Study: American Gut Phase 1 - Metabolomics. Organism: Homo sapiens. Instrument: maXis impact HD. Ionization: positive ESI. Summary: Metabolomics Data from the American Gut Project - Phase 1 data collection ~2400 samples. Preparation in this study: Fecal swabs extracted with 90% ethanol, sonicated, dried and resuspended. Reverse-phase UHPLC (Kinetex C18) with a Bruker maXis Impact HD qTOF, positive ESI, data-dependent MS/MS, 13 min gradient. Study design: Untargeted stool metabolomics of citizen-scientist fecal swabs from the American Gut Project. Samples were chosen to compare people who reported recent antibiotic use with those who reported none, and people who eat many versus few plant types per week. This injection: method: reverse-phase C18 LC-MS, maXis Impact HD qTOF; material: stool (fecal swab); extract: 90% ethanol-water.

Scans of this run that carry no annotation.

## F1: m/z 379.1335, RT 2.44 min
[
160.0768, 5
163.0321, 6
207.0510, 4
249.0981, 6
277.0974, 9
319.1337, 17
320.1446, 4
321.1191, 5
377.1404, 100
379.1329, 74
]

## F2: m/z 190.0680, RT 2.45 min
[
74.9530, 6
85.0681, 7
88.0469, 5
133.0230, 7
139.0574, 12
148.0659, 7
161.0648, 32
162.0620, 10
174.0729, 6
190.0694, 100
]

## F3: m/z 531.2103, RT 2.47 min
[
133.0922, 14
183.1155, 16
242.0643, 12
251.0846, 19
380.1041, 12
405.3074, 15
408.0826, 15
437.2372, 100
455.2118, 13
529.2304, 33
]

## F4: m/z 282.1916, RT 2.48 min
[
82.0687, 10
89.0580, 18
133.0835, 15
177.1136, 21
187.1532, 9
188.0697, 10
235.0799, 12
240.1185, 10
265.1606, 21
282.1873, 100
]

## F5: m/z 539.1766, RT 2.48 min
[
89.0627, 4
159.1142, 6
239.0357, 4
279.0804, 5
375.3165, 5
419.2266, 11
423.2206, 4
439.2462, 6
494.2637, 7
539.1758, 100
]

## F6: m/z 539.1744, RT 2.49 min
[
152.9459, 9
224.1165, 10
307.1512, 11
347.1483, 10
381.1683, 14
419.2444, 9
459.2239, 13
537.2010, 14
537.2573, 11
539.1714, 100
]

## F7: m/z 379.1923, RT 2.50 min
[
127.0889, 14
132.9591, 11
228.2176, 11
246.9207, 11
256.0933, 15
307.1248, 11
363.3108, 12
375.2052, 11
377.1422, 47
379.1922, 100
]

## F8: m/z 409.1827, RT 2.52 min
[
275.1129, 2
305.1555, 3
313.1336, 2
407.1902, 100
409.1837, 88
]

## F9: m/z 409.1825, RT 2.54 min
[
407.1364, 2
407.1891, 60
409.1837, 100
]

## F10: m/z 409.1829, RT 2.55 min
[
349.1829, 9
407.1888, 100
409.1841, 48
]

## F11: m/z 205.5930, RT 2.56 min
[
119.0015, 18
126.0470, 25
139.0525, 24
145.0179, 39
148.0559, 17
152.0575, 16
161.0639, 77
183.0777, 100
184.0767, 18
189.0463, 20
]

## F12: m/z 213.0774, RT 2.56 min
[
84.9596, 14
125.9896, 22
147.0392, 15
148.0559, 20
160.0488, 16
169.0507, 13
183.0779, 14
191.0695, 15
205.0157, 11
213.0780, 100
]

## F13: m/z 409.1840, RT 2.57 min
[
349.1826, 10
407.1891, 100
409.1858, 14
]

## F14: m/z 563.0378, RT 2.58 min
[
156.0117, 4
271.0373, 3
273.0265, 3
291.1866, 3
292.9758, 5
293.0140, 100
294.0168, 13
295.0125, 7
481.2610, 10
560.2480, 5
]

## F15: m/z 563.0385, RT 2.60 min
[
278.1475, 3
291.1943, 3
293.0149, 100
293.1012, 3
294.0180, 14
295.0085, 4
311.0235, 7
430.1259, 3
481.2700, 14
482.2688, 6
]

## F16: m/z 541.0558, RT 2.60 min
[
156.0120, 46
157.0130, 5
271.0324, 100
272.0314, 12
273.0318, 8
459.2749, 3
539.1468, 2
539.2471, 2
]

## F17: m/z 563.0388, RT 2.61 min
[
134.9706, 9
271.0362, 6
293.0132, 100
294.0184, 23
295.0100, 16
344.9957, 7
481.2651, 19
547.3576, 6
549.2604, 8
560.7524, 9
]

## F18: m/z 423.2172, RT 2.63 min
[
136.0749, 7
212.1396, 6
309.1139, 6
363.1608, 17
392.2143, 7
404.2459, 8
421.1038, 6
421.1675, 62
421.2170, 8
423.2216, 100
]

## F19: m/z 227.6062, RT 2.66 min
[
139.0522, 25
145.0197, 30
161.0640, 80
163.0286, 18
174.0743, 16
181.0378, 15
183.0758, 46
189.0429, 36
205.0915, 100
207.0531, 53
]

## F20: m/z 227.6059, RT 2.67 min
[
139.0527, 14
145.0166, 12
161.0654, 37
163.0280, 22
174.0756, 8
181.0389, 7
183.0785, 28
189.0425, 16
205.0909, 100
207.0550, 21
]

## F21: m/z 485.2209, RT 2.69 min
[
75.0420, 9
180.1002, 31
181.1051, 11
304.0801, 8
316.1768, 11
423.1880, 10
423.2261, 100
424.2305, 20
483.1492, 10
485.2265, 18
]

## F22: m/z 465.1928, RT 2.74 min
[
129.1017, 6
143.1172, 5
177.1146, 7
203.0750, 5
317.1502, 5
349.1788, 6
371.2262, 8
407.1878, 21
462.3043, 5
465.1922, 100
]

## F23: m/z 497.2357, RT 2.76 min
[
89.0577, 1
99.0449, 1
133.0856, 1
134.0885, 1
249.1114, 1
393.2089, 1
394.1959, 1
495.1804, 2
495.2395, 41
497.2357, 100
]

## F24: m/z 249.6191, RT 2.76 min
[
145.0184, 25
161.0642, 35
163.0259, 15
183.0788, 26
189.0431, 41
196.0864, 15
205.0916, 37
207.0531, 36
227.1045, 100
233.0692, 30
]

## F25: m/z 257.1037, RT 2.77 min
[
138.0341, 18
147.0388, 41
150.9688, 13
160.0455, 22
178.9996, 15
182.0578, 33
222.0280, 14
226.0869, 15
235.0903, 24
257.1064, 100
]

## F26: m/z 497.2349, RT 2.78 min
[
437.2327, 7
438.2397, 3
495.2410, 100
497.2346, 82
]

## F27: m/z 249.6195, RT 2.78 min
[
145.0183, 13
161.0668, 31
163.0284, 20
174.0717, 14
183.0777, 26
189.0423, 11
205.0903, 38
207.0534, 25
227.1048, 100
233.0707, 27
]

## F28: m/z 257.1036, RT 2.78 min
[
138.0354, 32
147.0387, 25
155.0462, 9
160.0464, 22
182.0556, 19
197.1181, 9
204.0739, 41
205.0126, 17
235.0907, 33
257.1044, 100
]

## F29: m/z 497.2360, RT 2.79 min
[
437.2369, 11
495.2416, 100
497.2383, 26
]

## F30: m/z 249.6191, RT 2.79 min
[
145.0160, 14
161.0642, 27
163.0306, 32
181.0386, 18
183.0788, 32
189.0428, 17
205.0908, 40
207.0526, 26
227.1040, 100
233.0693, 22
]
